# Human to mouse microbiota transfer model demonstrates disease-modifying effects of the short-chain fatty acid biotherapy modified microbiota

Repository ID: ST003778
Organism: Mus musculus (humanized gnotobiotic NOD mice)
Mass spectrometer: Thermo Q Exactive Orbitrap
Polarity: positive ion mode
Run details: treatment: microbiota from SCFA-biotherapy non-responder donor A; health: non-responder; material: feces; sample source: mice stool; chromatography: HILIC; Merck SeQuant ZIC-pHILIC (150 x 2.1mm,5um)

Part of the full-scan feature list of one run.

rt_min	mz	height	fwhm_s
20.99	274.2130	2.7e6	13
20.99	314.1603	1.2e6	22
21.01	139.0182	3.4e6	504
21.01	362.2041	2.3e6	12
21.03	137.6103	4.8e6	13
21.03	150.1128	4.5e6	19
21.03	224.1403	2.5e6	15
21.03	444.2350	1.2e6	10
21.03	391.2135	1.2e6	18
21.03	442.2189	1.1e6	15
21.04	266.1240	1.2e6	73
21.06	373.1975	4.4e6	14
21.06	388.2082	4.1e6	12
21.06	218.1393	1.1e6	46
21.07	384.2252	3.9e6	21
21.07	429.2463	1.9e6	20
21.07	405.1871	1.6e6	25
21.07	325.1887	1.6e6	21
21.07	265.1183	1.4e6	45
21.07	302.1432	1.3e6	17
21.09	327.1555	4.4e6	35
21.09	262.1555	4.2e6	22
21.09	297.1449	4.1e6	28
21.09	130.0865	2.3e6	22
21.09	166.1078	1.7e6	30
21.09	303.1683	1.3e6	13
21.10	419.2227	1.6e6	12
21.10	263.1394	1.2e6	45
21.12	379.1794	1.5e6	69
21.12	435.1981	1.4e6	13
21.12	239.1138	1.1e6	11
21.13	298.1755	4.0e6	24
21.13	239.1597	1.6e6	11
21.15	309.1664	2.0e6	19
21.15	291.1557	1.1e6	27
21.17	106.0864	3.1e6	22
21.17	134.1178	1.9e6	17
21.17	384.1946	1.1e6	17
21.18	244.1381	4.7e6	32
21.18	317.0977	2.5e6	19
